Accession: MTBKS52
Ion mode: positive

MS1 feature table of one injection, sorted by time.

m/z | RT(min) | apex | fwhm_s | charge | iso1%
237.123 | 3.23 | 6.6e1 | 2 | - | -
117.937 | 3.26 | 7.2e0 | 5 | - | -
114.069 | 3.28 | 9.3e0 | 6 | - | -
100.502 | 3.28 | 6.2e0 | 5 | - | -
116.069 | 3.29 | 7.1e0 | 5 | - | -
128.954 | 3.30 | 4.3e1 | 13 | - | -
110.019 | 3.30 | 8.8e0 | 5 | - | -
730.203 | 3.31 | 7.1e0 | 3 | - | -
111.021 | 3.31 | 2.6e1 | 9 | - | -
114.976 | 3.32 | 1.0e1 | 3 | - | -
410.225 | 3.32 | 5.1e0 | 3 | - | -
758.225 | 3.34 | 3.1e1 | 3 | - | -
158.963 | 3.35 | 9.0e1 | 8 | - | -
605.181 | 3.35 | 1.8e1 | 3 | - | -
130.969 | 3.36 | 5.3e1 | 21 | - | -
581.163 | 3.37 | 9.4e1 | 3 | 1 | 38
205.077 | 3.37 | 8.1e0 | 2 | - | -
130.972 | 3.39 | 4.4e1 | 5 | - | -
157.029 | 3.40 | 7.1e0 | 5 | - | -
141.966 | 3.41 | 3.6e1 | 5 | - | -
576.256 | 3.42 | 1.3e1 | 3 | - | -
113.966 | 3.43 | 5.2e1 | 17 | - | -
143.963 | 3.43 | 8.3e0 | 8 | - | -
444.208 | 3.44 | 5.5e1 | 4 | - | -
186.963 | 3.45 | 2.4e1 | 5 | - | -
787.236 | 3.46 | 7.8e1 | 4 | - | -
279.145 | 3.47 | 7.7e1 | 2 | - | -
141.960 | 3.48 | 4.1e1 | 4 | - | -
500.236 | 3.48 | 8.1e0 | 5 | - | -
158.967 | 3.50 | 8.5e1 | 8 | - | -
131.069 | 3.50 | 1.6e1 | 4 | - | -
113.966 | 3.53 | 5.7e1 | 14 | - | -
259.102 | 3.53 | 2.7e1 | 4 | - | -
102.096 | 3.53 | 1.1e1 | 9 | - | -
786.163 | 3.54 | 1.1e1 | 4 | - | -
342.174 | 3.55 | 3.9e1 | 3 | - | -
457.114 | 3.57 | 7.6e1 | 2 | - | -
675.087 | 3.59 | 1.2e1 | 4 | - | -
459.130 | 3.59 | 1.0e1 | 3 | - | -
564.133 | 3.59 | 5.4e1 | 4 | - | -
585.058 | 3.60 | 3.1e1 | 3 | - | -
338.546 | 3.61 | 1.6e1 | 4 | - | -
114.970 | 3.62 | 9.1e0 | 9 | - | -
115.963 | 3.62 | 8.4e0 | 2 | - | -
112.020 | 3.63 | 7.4e0 | 6 | - | -
464.077 | 3.63 | 7.1e0 | 4 | - | -
111.025 | 3.64 | 2.7e1 | 3 | - | -
158.964 | 3.64 | 8.1e1 | 8 | - | -
128.958 | 3.64 | 4.1e1 | 7 | - | -
100.502 | 3.64 | 7.9e0 | 8 | - | -
447.167 | 3.66 | 5.1e0 | 6 | - | -
186.959 | 3.67 | 1.8e1 | 5 | - | -
432.199 | 3.67 | 7.1e0 | 4 | - | -
185.138 | 3.67 | 5.5e0 | 3 | - | -
611.167 | 3.68 | 8.1e0 | 4 | - | -
158.966 | 3.69 | 9.5e1 | 7 | - | -
130.971 | 3.69 | 5.0e1 | 7 | - | -
147.048 | 3.69 | 4.6e1 | 4 | - | -
102.094 | 3.70 | 9.1e0 | 3 | - | -
773.226 | 3.70 | 8.2e1 | 4 | - | -
401.168 | 3.70 | 8.0e1 | 4 | - | -
584.599 | 3.70 | 8.1e0 | 5 | - | -
128.952 | 3.71 | 4.5e1 | 8 | - | -
563.150 | 3.71 | 2.5e1 | 2 | - | -
111.020 | 3.73 | 3.4e1 | 3 | - | -
345.219 | 3.77 | 1.5e1 | 6 | - | -
143.968 | 3.78 | 7.1e0 | 4 | - | -
597.144 | 3.79 | 1.0e2 | 7 | 1 | 34
1773.336 | 3.79 | 5.3e1 | 6 | - | -
615.137 | 3.79 | 2.8e1 | 7 | - | -
1763.309 | 3.79 | 2.8e1 | 4 | - | -
588.676 | 3.80 | 1.5e1 | 6 | - | -
925.612 | 3.80 | 8.1e0 | 5 | - | -
177.058 | 3.81 | 2.1e1 | 3 | - | -
608.111 | 3.81 | 1.1e2 | 5 | - | -
338.540 | 3.81 | 3.0e1 | 4 | - | -
634.583 | 3.81 | 1.4e1 | 3 | - | -
682.081 | 3.82 | 2.4e1 | 5 | - | -
680.073 | 3.83 | 7.1e1 | 7 | - | -
584.353 | 3.83 | 4.9e1 | 4 | - | -
925.144 | 3.83 | 1.7e1 | 4 | - | -
607.614 | 3.84 | 9.4e1 | 4 | - | -
130.968 | 3.84 | 3.8e1 | 8 | - | -
610.072 | 3.84 | 1.7e1 | 6 | - | -
1163.330 | 3.85 | 8.9e1 | 4 | - | -
634.062 | 3.85 | 8.1e1 | 4 | - | -
609.127 | 3.85 | 4.6e1 | 5 | - | -
128.956 | 3.85 | 3.5e1 | 3 | - | -
601.119 | 3.85 | 2.0e1 | 5 | - | -
1146.295 | 3.87 | 1.1e2 | 3 | - | -
587.153 | 3.88 | 8.5e1 | 4 | - | -
588.133 | 3.88 | 4.2e1 | 4 | - | -
112.015 | 3.89 | 1.1e1 | 3 | - | -
111.019 | 3.90 | 2.6e1 | 8 | - | -
141.963 | 3.91 | 3.4e1 | 4 | - | -
1272.239 | 3.92 | 3.4e1 | 3 | - | -
627.164 | 3.92 | 8.3e1 | 3 | - | -
662.067 | 3.93 | 2.6e1 | 4 | - | -
681.105 | 3.93 | 1.5e1 | 8 | - | -
787.209 | 3.95 | 6.9e1 | 3 | - | -
169.983 | 3.95 | 1.4e1 | 3 | - | -
757.224 | 3.96 | 1.1e2 | 3 | - | -
640.283 | 3.96 | 8.1e1 | 4 | - | -
186.964 | 3.97 | 2.8e1 | 3 | - | -
141.961 | 3.97 | 3.8e1 | 5 | - | -
635.298 | 3.97 | 3.5e1 | 3 | - | -
378.177 | 3.97 | 1.6e1 | 5 | - | -
597.158 | 3.98 | 3.9e1 | 5 | - | -
111.979 | 3.99 | 1.2e1 | 6 | - | -
758.776 | 4.00 | 1.0e1 | 3 | - | -
263.137 | 4.01 | 3.8e1 | 3 | - | -
209.158 | 4.02 | 1.1e2 | 2 | - | -
113.967 | 4.02 | 4.2e1 | 15 | - | -
128.952 | 4.03 | 3.1e1 | 4 | - | -
114.081 | 4.03 | 1.2e1 | 4 | - | -
619.080 | 4.04 | 8.0e1 | 4 | - | -
1151.310 | 4.06 | 1.1e2 | 3 | - | -
1152.267 | 4.06 | 5.0e1 | 3 | - | -
591.604 | 4.06 | 3.6e1 | 4 | - | -
1518.199 | 4.06 | 1.0e1 | 4 | - | -
727.205 | 4.07 | 9.4e1 | 4 | - | -
581.145 | 4.08 | 5.8e1 | 9 | - | -
1296.238 | 4.08 | 4.0e1 | 2 | - | -
731.061 | 4.08 | 6.6e1 | 3 | - | -
613.148 | 4.12 | 2.8e1 | 5 | - | -
128.957 | 4.13 | 3.6e1 | 5 | - | -
169.047 | 4.14 | 2.4e1 | 4 | - | -
1184.268 | 4.15 | 4.6e1 | 3 | - | -
570.157 | 4.15 | 2.5e1 | 2 | - | -
1151.298 | 4.16 | 8.0e1 | 3 | - | -
700.357 | 4.16 | 2.5e1 | 5 | - | -
114.077 | 4.16 | 8.6e0 | 4 | - | -
111.985 | 4.17 | 1.6e1 | 3 | - | -
569.244 | 4.18 | 4.0e1 | 5 | - | -
605.094 | 4.18 | 1.1e1 | 5 | - | -
757.225 | 4.19 | 4.8e1 | 3 | - | -
659.146 | 4.21 | 1.0e1 | 4 | - | -
655.197 | 4.22 | 8.2e1 | 3 | - | -
115.961 | 4.22 | 1.2e1 | 4 | - | -
114.972 | 4.24 | 1.1e1 | 6 | - | -
130.973 | 4.25 | 4.7e1 | 6 | - | -
757.240 | 4.25 | 4.2e1 | 3 | 1 | 31
111.019 | 4.25 | 2.6e1 | 5 | - | -
111.990 | 4.25 | 1.4e1 | 3 | - | -
633.107 | 4.26 | 4.6e1 | 3 | - | -
627.146 | 4.26 | 1.3e1 | 3 | - | -
597.418 | 4.29 | 8.5e1 | 4 | - | -
653.082 | 4.29 | 2.7e1 | 3 | - | -
689.112 | 4.29 | 1.6e1 | 4 | - | -
287.057 | 4.30 | 6.9e1 | 3 | - | -
158.963 | 4.34 | 9.1e1 | 13 | - | -
612.139 | 4.34 | 1.9e1 | 5 | - | -
112.016 | 4.34 | 1.3e1 | 4 | - | -
113.966 | 4.35 | 5.4e1 | 6 | - | -
111.022 | 4.35 | 3.6e1 | 5 | - | -
608.964 | 4.35 | 3.4e1 | 4 | - | -
741.211 | 4.35 | 1.0e2 | 4 | - | -
141.960 | 4.35 | 3.2e1 | 7 | - | -
110.019 | 4.35 | 9.3e0 | 5 | - | -
137.062 | 4.36 | 1.2e1 | 3 | - | -
536.227 | 4.37 | 9.4e1 | 3 | - | -
179.076 | 4.38 | 5.1e1 | 3 | - | -
771.217 | 4.39 | 8.4e1 | 3 | - | -
179.079 | 4.39 | 4.8e1 | 5 | - | -
147.047 | 4.39 | 3.6e1 | 3 | - | -
484.226 | 4.40 | 2.4e1 | 3 | - | -
225.159 | 4.41 | 2.4e1 | 2 | - | -
791.204 | 4.41 | 7.3e1 | 4 | - | -
629.205 | 4.42 | 9.5e1 | 4 | - | -
801.191 | 4.42 | 8.6e1 | 4 | - | -
841.128 | 4.42 | 6.8e1 | 4 | - | -
657.174 | 4.42 | 3.1e1 | 5 | - | -
652.125 | 4.42 | 2.0e1 | 3 | - | -
768.057 | 4.42 | 1.4e1 | 4 | - | -
579.179 | 4.45 | 1.1e2 | 5 | - | -
737.099 | 4.46 | 9.5e1 | 4 | - | -
235.186 | 4.48 | 2.5e1 | 7 | - | -
114.076 | 4.48 | 8.7e0 | 6 | - | -
363.181 | 4.49 | 1.4e1 | 5 | - | -
111.017 | 4.50 | 3.4e1 | 4 | - | -
110.010 | 4.52 | 8.1e0 | 3 | - | -
309.064 | 4.53 | 4.3e1 | 2 | - | -
481.233 | 4.53 | 1.7e1 | 4 | - | -
771.701 | 4.55 | 4.1e1 | 3 | 3 | 111
158.968 | 4.57 | 1.0e2 | 22 | - | -
112.021 | 4.57 | 1.8e1 | 4 | - | -
789.192 | 4.58 | 3.3e1 | 4 | - | -
788.217 | 4.59 | 1.1e2 | 3 | - | -
128.956 | 4.59 | 5.3e1 | 5 | - | -
141.959 | 4.59 | 4.3e1 | 3 | - | -
171.992 | 4.60 | 1.3e1 | 4 | - | -
670.185 | 4.64 | 8.3e1 | 3 | - | -
115.967 | 4.64 | 1.5e1 | 4 | - | -
539.243 | 4.65 | 7.0e1 | 2 | - | -
760.226 | 4.65 | 2.9e1 | 4 | - | -
789.213 | 4.67 | 4.7e1 | 4 | - | -
609.185 | 4.68 | 7.3e1 | 4 | - | -
169.988 | 4.69 | 1.6e1 | 9 | - | -
111.020 | 4.71 | 4.6e1 | 11 | - | -
158.965 | 4.73 | 1.1e2 | 16 | - | -
448.126 | 4.73 | 2.7e1 | 3 | - | -
627.275 | 4.74 | 2.8e1 | 3 | - | -
145.932 | 4.74 | 8.1e0 | 3 | - | -
337.058 | 4.75 | 1.4e1 | 5 | - | -
112.958 | 4.75 | 1.2e1 | 7 | - | -
113.966 | 4.76 | 5.9e1 | 17 | - | -
625.185 | 4.77 | 4.5e1 | 3 | - | -
577.154 | 4.78 | 9.5e1 | 10 | - | -
626.288 | 4.78 | 6.1e1 | 3 | - | -
130.970 | 4.79 | 5.8e1 | 26 | - | -
114.078 | 4.79 | 1.4e1 | 4 | - | -
128.955 | 4.79 | 5.7e1 | 8 | - | -
111.020 | 4.79 | 4.2e1 | 3 | - | -
595.174 | 4.82 | 8.8e1 | 3 | - | -
803.538 | 4.83 | 3.6e1 | 4 | - | -
147.048 | 4.84 | 5.7e1 | 3 | - | -
833.207 | 4.85 | 4.1e1 | 3 | - | -
1564.312 | 4.85 | 4.6e1 | 4 | - | -
525.124 | 4.85 | 2.2e1 | 4 | - | -
933.294 | 4.86 | 2.1e1 | 3 | - | -
1541.392 | 4.87 | 8.9e1 | 3 | - | -
111.023 | 4.90 | 3.7e1 | 5 | - | -
111.981 | 4.90 | 1.8e1 | 4 | - | -
302.083 | 4.91 | 1.0e2 | 3 | - | -
113.968 | 4.91 | 6.1e1 | 4 | - | -
595.177 | 4.93 | 7.4e1 | 3 | - | -
321.063 | 4.93 | 2.4e1 | 4 | - | -
139.028 | 4.93 | 9.1e0 | 4 | - | -
817.292 | 4.94 | 7.1e0 | 3 | - | -
182.196 | 4.95 | 5.1e1 | 3 | - | -
112.021 | 4.95 | 1.5e1 | 4 | - | -
579.169 | 4.96 | 9.1e1 | 3 | - | -
577.160 | 4.96 | 1.0e2 | 6 | - | -
355.126 | 4.97 | 5.4e1 | 3 | - | -
111.991 | 4.97 | 2.2e1 | 4 | - | -
112.015 | 4.98 | 3.2e1 | 3 | - | -
177.060 | 4.98 | 2.1e1 | 4 | - | -
330.160 | 4.98 | 1.6e1 | 5 | - | -
595.188 | 4.99 | 1.0e2 | 3 | - | -
497.135 | 5.00 | 2.3e1 | 4 | - | -
693.155 | 5.01 | 1.4e1 | 3 | - | -
594.274 | 5.01 | 9.7e1 | 4 | - | -
114.076 | 5.01 | 9.1e0 | 3 | - | -
186.966 | 5.02 | 3.7e1 | 6 | - | -
695.319 | 5.03 | 1.2e1 | 4 | - | -
331.081 | 5.04 | 7.2e1 | 8 | - | -
540.244 | 5.04 | 5.8e1 | 3 | - | -
115.961 | 5.04 | 1.5e1 | 5 | - | -
110.017 | 5.04 | 1.4e1 | 8 | - | -
610.204 | 5.06 | 7.9e1 | 4 | - | -
273.171 | 5.06 | 1.2e1 | 4 | - | -
113.967 | 5.09 | 6.1e1 | 15 | - | -
159.978 | 5.09 | 8.8e0 | 4 | - | -
442.235 | 5.11 | 1.1e2 | 3 | - | -
289.107 | 5.11 | 3.6e1 | 3 | - | -
763.187 | 5.12 | 3.3e1 | 4 | - | -
425.193 | 5.12 | 2.3e1 | 4 | - | -
479.120 | 5.12 | 2.1e1 | 4 | - | -
552.263 | 5.13 | 1.0e2 | 4 | - | -
130.971 | 5.13 | 6.1e1 | 19 | - | -
795.143 | 5.13 | 2.9e1 | 4 | - | -
169.983 | 5.13 | 2.2e1 | 4 | - | -
611.192 | 5.13 | 7.3e0 | 5 | - | -
114.972 | 5.14 | 1.3e1 | 6 | - | -
639.202 | 5.17 | 8.1e1 | 4 | - | -
143.963 | 5.18 | 1.4e1 | 3 | - | -
113.965 | 5.18 | 5.8e1 | 5 | - | -
111.021 | 5.18 | 5.0e1 | 4 | - | -
154.998 | 5.18 | 2.1e1 | 4 | - | -
297.229 | 5.19 | 3.0e1 | 4 | - | -
660.195 | 5.20 | 5.8e1 | 4 | - | -
503.186 | 5.20 | 3.0e1 | 3 | - | -
209.159 | 5.22 | 8.9e1 | 3 | - | -
719.222 | 5.23 | 9.0e1 | 4 | - | -
111.988 | 5.23 | 1.8e1 | 8 | - | -
114.080 | 5.23 | 1.2e1 | 3 | - | -
105.034 | 5.24 | 3.9e1 | 4 | - | -
186.960 | 5.26 | 3.2e1 | 4 | - | -
522.252 | 5.29 | 9.2e1 | 6 | - | -
1531.290 | 5.29 | 6.8e1 | 3 | - | -
428.215 | 5.29 | 2.1e1 | 3 | - | -
757.217 | 5.29 | 7.9e1 | 3 | - | -
523.247 | 5.30 | 3.0e1 | 3 | - | -
415.162 | 5.30 | 2.3e1 | 4 | - | -
112.016 | 5.32 | 2.1e1 | 5 | - | -
846.220 | 5.34 | 5.0e1 | 3 | - | -
137.097 | 5.34 | 3.2e1 | 3 | - | -
159.971 | 5.34 | 1.3e1 | 4 | - | -
191.146 | 5.35 | 1.1e2 | 3 | - | -
307.098 | 5.35 | 1.4e1 | 3 | - | -
114.973 | 5.35 | 1.2e1 | 5 | - | -
1044.129 | 5.37 | 9.7e0 | 2 | - | -
112.011 | 5.38 | 2.2e1 | 3 | - | -
115.966 | 5.38 | 1.8e1 | 6 | - | -
128.953 | 5.39 | 6.6e1 | 9 | - | -
835.259 | 5.39 | 5.8e1 | 4 | - | -
111.019 | 5.39 | 5.7e1 | 6 | - | -
110.020 | 5.40 | 2.0e1 | 5 | - | -
143.961 | 5.43 | 9.3e0 | 4 | - | -
114.078 | 5.44 | 8.1e0 | 3 | - | -
112.015 | 5.45 | 2.6e1 | 4 | - | -
741.199 | 5.46 | 3.9e1 | 7 | - | -
113.967 | 5.49 | 7.7e1 | 24 | - | -
141.966 | 5.49 | 5.7e1 | 5 | - | -
112.015 | 5.50 | 3.3e1 | 4 | - | -
829.263 | 5.50 | 1.3e1 | 5 | - | -
331.087 | 5.51 | 1.1e2 | 3 | - | -
742.166 | 5.51 | 2.4e1 | 6 | - | -
790.173 | 5.52 | 2.0e1 | 5 | - | -
822.277 | 5.52 | 1.2e1 | 4 | - | -
671.208 | 5.54 | 4.9e1 | 5 | 1 | 35
711.203 | 5.55 | 3.9e1 | 2 | - | -
211.141 | 5.55 | 3.2e1 | 3 | - | -
114.063 | 5.55 | 6.1e0 | 4 | - | -
715.193 | 5.56 | 8.7e1 | 3 | - | -
557.168 | 5.56 | 9.3e1 | 4 | - | -
801.231 | 5.57 | 7.5e1 | 3 | - | -
186.960 | 5.57 | 4.1e1 | 4 | - | -
159.973 | 5.57 | 1.6e1 | 4 | - | -
102.095 | 5.59 | 6.2e0 | 5 | - | -
110.020 | 5.60 | 2.0e1 | 5 | - | -
511.192 | 5.61 | 2.7e1 | 2 | - | -
497.211 | 5.63 | 5.3e1 | 3 | - | -
141.966 | 5.63 | 5.2e1 | 5 | - | -
331.075 | 5.63 | 1.4e1 | 5 | - | -
599.318 | 5.64 | 7.5e1 | 3 | - | -
771.255 | 5.67 | 1.1e2 | 4 | - | -
100.509 | 5.67 | 1.4e1 | 7 | - | -
567.175 | 5.69 | 1.0e2 | 4 | - | -
130.969 | 5.70 | 7.5e1 | 27 | - | -
997.311 | 5.70 | 1.4e1 | 3 | - | -
156.977 | 5.71 | 1.0e1 | 6 | - | -
661.144 | 5.71 | 1.0e1 | 4 | - | -
741.218 | 5.72 | 3.0e1 | 5 | - | -
112.018 | 5.74 | 2.2e1 | 4 | - | -
114.971 | 5.77 | 1.6e1 | 7 | - | -
130.972 | 5.80 | 6.9e1 | 3 | - | -
111.020 | 5.81 | 8.1e1 | 26 | - | -
1209.926 | 5.83 | 2.2e1 | 7 | - | -
559.174 | 5.84 | 2.8e1 | 3 | - | -
111.983 | 5.84 | 2.2e1 | 8 | - | -
141.964 | 5.86 | 6.0e1 | 10 | - | -
130.969 | 5.88 | 6.7e1 | 6 | - | -
100.510 | 5.91 | 1.9e1 | 10 | - | -
141.963 | 5.94 | 5.5e1 | 4 | - | -
358.144 | 5.94 | 4.2e1 | 3 | - | -
186.954 | 5.95 | 2.9e1 | 7 | - | -
139.993 | 5.96 | 1.6e1 | 5 | - | -
1138.722 | 5.97 | 9.1e0 | 3 | - | -
130.971 | 6.00 | 8.0e1 | 34 | - | -
114.969 | 6.00 | 1.2e1 | 3 | - | -
159.976 | 6.04 | 1.4e1 | 3 | - | -
775.234 | 6.05 | 6.1e1 | 4 | - | -
271.195 | 6.05 | 2.0e1 | 3 | - | -
128.954 | 6.06 | 6.5e1 | 9 | - | -
599.134 | 6.06 | 2.7e1 | 4 | - | -
557.168 | 6.07 | 2.0e1 | 4 | - | -
113.967 | 6.08 | 8.4e1 | 26 | - | -
112.017 | 6.08 | 3.1e1 | 18 | - | -
102.092 | 6.09 | 7.1e0 | 5 | - | -
126.971 | 6.10 | 9.7e0 | 6 | - | -
671.198 | 6.11 | 2.6e1 | 3 | - | -
156.970 | 6.12 | 1.2e1 | 6 | - | -
1702.123 | 6.12 | 1.1e1 | 5 | - | -
186.963 | 6.13 | 5.7e1 | 12 | - | -
139.992 | 6.13 | 1.3e1 | 6 | - | -
128.958 | 6.14 | 6.9e1 | 7 | - | -
128.955 | 6.15 | 7.4e1 | 11 | - | -
111.989 | 6.16 | 2.7e1 | 5 | - | -
154.993 | 6.16 | 2.4e1 | 3 | - | -
1209.610 | 6.19 | 1.7e1 | 5 | - | -
145.934 | 6.19 | 1.6e1 | 4 | - | -
1705.560 | 6.19 | 8.5e0 | 3 | - | -
111.982 | 6.20 | 2.6e1 | 4 | - | -
140.998 | 6.20 | 7.3e0 | 4 | - | -
801.218 | 6.23 | 2.8e1 | 5 | - | -
241.887 | 6.25 | 1.2e1 | 4 | - | -
169.983 | 6.27 | 2.3e1 | 6 | - | -
139.991 | 6.27 | 2.2e1 | 6 | - | -
186.955 | 6.28 | 3.6e1 | 3 | - | -
287.059 | 6.28 | 2.9e1 | 3 | - | -
859.243 | 6.29 | 8.1e0 | 4 | - | -
110.020 | 6.30 | 2.1e1 | 8 | - | -
612.155 | 6.32 | 2.1e1 | 4 | - | -
114.974 | 6.33 | 1.2e1 | 7 | - | -
301.259 | 6.33 | 6.3e1 | 4 | - | -
112.017 | 6.33 | 3.1e1 | 7 | - | -
141.968 | 6.36 | 5.6e1 | 4 | - | -
1581.428 | 6.39 | 4.8e1 | 3 | - | -
760.230 | 6.39 | 2.4e1 | 3 | - | -
764.261 | 6.40 | 6.5e1 | 4 | - | -
479.146 | 6.40 | 1.8e1 | 5 | - | -
282.225 | 6.40 | 1.8e1 | 3 | - | -
547.301 | 6.41 | 1.0e2 | 3 | - | -
177.059 | 6.41 | 5.5e1 | 3 | - | -
169.979 | 6.41 | 2.0e1 | 9 | - | -
141.965 | 6.42 | 6.2e1 | 6 | - | -
605.295 | 6.42 | 2.1e1 | 3 | - | -
171.994 | 6.44 | 1.8e1 | 3 | - | -
111.021 | 6.44 | 8.5e1 | 39 | - | -
